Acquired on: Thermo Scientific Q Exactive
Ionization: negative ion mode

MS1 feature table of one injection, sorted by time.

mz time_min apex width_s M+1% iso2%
122.024 3.38 3.6e4 2 - -
74.024 3.38 3.4e4 2 - -
140.964 3.38 3.4e4 1 - -
145.050 3.38 2.4e4 6 - -
228.204 3.38 2.1e4 32 - -
178.961 3.38 2.0e4 7 - -
165.055 3.38 1.9e4 26 - -
181.042 3.38 1.7e4 2 - -
389.050 3.39 1.1e5 1 - -
417.055 3.39 6.1e4 1 - -
112.999 3.39 2.2e4 14 - -
276.931 3.39 1.9e4 3 - -
123.012 3.39 1.8e4 7 - -
165.078 3.39 1.8e4 4 - -
417.594 3.39 7.3e4 2 - -
95.010 3.39 4.9e4 12 - -
390.541 3.39 3.1e4 2 - -
311.295 3.39 2.7e4 20 - -
193.910 3.39 1.9e4 44 - -
127.015 3.39 1.7e4 2 - -
107.017 3.40 2.9e4 27 - -
310.046 3.40 2.7e4 32 - -
97.004 3.40 1.8e4 3 - -
141.055 3.40 1.8e4 26 - -
373.259 3.40 1.7e4 9 - -
253.144 3.40 1.6e4 4 - -
389.544 3.41 6.5e4 1 - -
74.024 3.41 3.3e4 3 - -
100.040 3.41 2.2e4 53 - -
418.050 3.41 1.6e4 1 - -
122.024 3.42 3.6e4 2 - -
196.072 3.42 1.8e4 28 - -
225.911 3.42 1.7e4 4 - -
255.101 3.42 3.0e4 10 - -
283.111 3.42 1.7e4 4 - -
300.967 3.44 3.0e4 45 - -
180.087 3.44 1.6e4 4 - -
389.536 3.44 1.2e5 6 23 -
417.595 3.44 6.7e4 5 - -
255.362 3.44 2.9e4 13 - -
170.028 3.44 1.8e4 22 - -
283.416 3.44 1.7e4 9 - -
150.019 3.44 1.7e4 4 - -
389.051 3.45 1.0e5 4 - -
201.076 3.45 1.8e4 12 - -
153.067 3.45 1.8e4 24 - -
398.123 3.45 1.7e4 5 - -
159.009 3.45 8.5e4 42 - -
417.055 3.45 5.8e4 5 - -
304.993 3.45 2.8e4 26 - -
178.962 3.45 2.1e4 4 - -
194.939 3.45 1.8e4 13 - -
123.012 3.45 1.6e4 1 - -
202.999 3.46 3.0e4 28 - -
102.064 3.46 2.2e4 50 - -
197.997 3.46 2.0e4 26 - -
283.113 3.46 1.7e4 3 - -
299.026 3.46 1.6e4 4 - -
417.042 3.46 4.6e4 2 - -
225.911 3.46 1.8e4 15 - -
74.024 3.47 3.2e4 2 - -
132.923 3.47 1.6e4 5 - -
389.544 3.48 6.8e4 2 33 -
390.050 3.48 2.6e4 4 - -
389.529 3.48 8.4e4 3 - -
151.948 3.48 1.6e4 2 - -
418.049 3.48 1.6e4 2 - -
118.976 3.49 4.0e4 5 - -
136.999 3.49 3.5e4 187 - -
140.964 3.49 2.7e4 4 - -
311.168 3.49 1.6e4 11 - -
74.024 3.49 3.2e4 10 - -
396.277 3.49 1.8e4 6 - -
183.139 3.49 1.8e4 41 - -
148.988 3.49 1.5e4 3 - -
94.951 3.50 4.6e4 5 - -
136.016 3.50 1.7e4 7 - -
127.015 3.50 1.7e4 13 - -
128.071 3.50 1.6e4 9 - -
123.012 3.51 1.8e4 5 - -
117.928 3.51 1.9e4 5 - -
137.967 3.52 2.2e4 41 - -
105.046 3.52 6.2e4 240 - -
417.589 3.52 5.0e4 5 - -
130.060 3.52 2.0e4 7 - -
130.095 3.52 1.8e4 19 - -
327.086 3.52 1.6e4 5 - -
417.045 3.53 4.8e4 5 - -
82.029 3.53 2.4e4 29 - -
242.007 3.53 1.6e4 16 - -
193.053 3.53 1.6e4 10 - -
121.972 3.54 1.8e4 7 - -
109.029 3.54 1.6e4 6 - -
389.543 3.54 5.6e4 2 - -
222.990 3.55 3.6e4 43 - -
198.839 3.55 1.9e4 31 - -
178.962 3.55 1.8e4 1 - -
389.537 3.55 7.5e4 5 - -
95.010 3.55 4.9e4 10 - -
279.090 3.55 1.6e4 14 - -
